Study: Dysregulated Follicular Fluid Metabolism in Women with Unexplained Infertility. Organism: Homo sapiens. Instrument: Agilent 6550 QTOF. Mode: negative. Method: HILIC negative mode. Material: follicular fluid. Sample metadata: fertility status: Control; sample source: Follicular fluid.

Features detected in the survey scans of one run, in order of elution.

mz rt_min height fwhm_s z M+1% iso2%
145.9291 3.25 2.0e3 104 - - -
229.9189 3.27 1.2e3 14 - - -
198.9191 3.28 1.9e3 62 - - -
216.9222 3.28 1.8e3 20 - - -
205.8383 3.28 1.4e3 117 - - -
229.8741 3.28 1.0e3 6 - - -
216.9269 3.34 1.6e3 11 - - -
130.9646 3.34 1.2e3 93 - - -
198.8092 3.35 1.8e3 95 - - -
425.0779 3.43 1.3e4 12 1 17 9
219.8434 3.43 8.7e3 120 - - -
447.0582 3.44 1.8e3 13 1 25 -
103.0386 3.44 1.0e3 13 - - -
199.8033 3.53 3.1e4 130 - - -
175.0410 3.55 1.5e3 120 - - -
195.8095 3.61 5.7e4 137 - - -
154.9281 3.61 3.1e3 35 - - -
197.8065 3.63 6.5e4 137 - - -
198.9144 3.65 1.5e3 16 - - -
207.9300 3.68 1.5e3 43 - - -
201.8003 3.73 6.6e3 135 - - -
132.9952 3.73 1.2e3 42 - - -
154.9030 3.78 2.0e3 10 - - -
180.9723 3.78 1.2e3 35 - - -
198.8081 3.80 1.6e3 35 - - -
196.8141 3.82 1.5e3 90 - - -
138.8626 3.85 1.0e3 22 - - -
216.9277 3.87 1.0e3 62 - - -
158.9776 3.94 1.5e3 45 - - -
158.9215 3.94 1.0e3 11 - - -
220.8463 3.95 1.1e3 23 - - -
207.9276 3.97 1.5e3 15 - - -
223.8315 4.04 1.3e3 11 - - -
157.8617 4.13 2.1e3 62 - - -
188.9484 4.21 1.4e3 25 - - -
155.9513 4.21 9.9e2 23 - - -
252.9773 4.25 3.8e3 21 - - -
119.9142 4.25 2.2e3 20 - - -
208.9538 4.25 2.0e3 16 - - -
157.0074 4.25 1.7e3 28 - - -
254.9763 4.25 1.6e3 26 - - -
222.8909 4.25 1.2e3 24 - - -
145.0580 4.25 9.9e2 17 - - -
187.0411 4.30 3.0e5 18 1 6 1
201.0359 4.30 2.1e4 16 1 5 -
240.9676 4.30 1.4e4 16 1 8 64
307.0327 4.30 1.2e4 15 1 11 -
274.1028 4.30 9.1e3 19 - - -
231.9656 4.30 8.9e3 15 - - -
232.9733 4.30 6.8e3 17 - - -
190.9081 4.30 4.4e3 25 1 14 -
115.0195 4.30 4.1e3 32 - - -
208.9821 4.30 3.4e3 20 - - -
221.0098 4.30 3.2e3 19 - - -
331.0001 4.30 2.9e3 15 - - -
187.9765 4.30 2.3e3 16 - - -
322.9056 4.30 2.2e3 18 - - -
205.0126 4.30 2.1e3 18 - - -
293.0318 4.30 1.9e3 17 - - -
128.0337 4.30 1.9e3 19 - - -
291.0560 4.30 1.8e3 10 1 25 -
296.0843 4.30 1.5e3 17 - - -
275.1010 4.30 1.3e3 10 - - -
256.0934 4.30 1.3e3 18 - - -
180.9168 4.30 1.3e3 30 - - -
145.0603 4.30 1.0e3 17 - - -
384.0165 4.30 1.0e3 15 - - -
186.0442 4.34 6.7e4 18 - - -
263.0062 4.34 6.0e3 19 1 10 -
244.9631 4.34 5.7e3 16 1 8 -
203.0123 4.34 5.5e3 16 - - -
152.9522 4.34 4.8e3 27 - - -
178.9190 4.34 4.2e3 30 - - -
330.9603 4.34 2.3e3 16 - - -
314.9782 4.34 2.0e3 19 - - -
334.9948 4.34 1.3e3 14 - - -
308.0320 4.34 1.2e3 13 - - -
224.8862 4.34 1.1e3 20 - - -
338.9464 4.34 1.0e3 17 - - -
146.9805 4.35 3.0e3 12 - - -
385.0155 4.35 2.2e3 16 - - -
332.9972 4.35 1.8e3 15 - - -
324.9033 4.35 1.8e3 18 - - -
323.0004 4.35 1.2e3 16 - - -
332.9583 4.35 1.1e3 17 - - -
196.9427 4.37 1.7e3 26 - - -
320.9083 4.37 1.6e3 18 - - -
192.9059 4.37 1.5e3 17 - - -
114.0236 4.37 1.2e3 32 - - -
156.9480 4.39 2.4e3 25 - - -
148.9798 4.39 1.4e3 24 - - -
198.9388 4.39 1.3e3 17 - - -
189.9129 4.39 1.1e3 20 - - -
213.8884 4.39 1.1e3 43 - - -
144.9585 4.39 1.1e3 26 - - -
218.9809 4.44 3.4e3 29 - - -
122.8928 4.44 2.1e3 62 - - -
169.0110 4.51 1.0e3 25 - - -
130.9652 4.56 1.1e3 91 - - -
154.9299 4.58 2.2e3 81 - - -
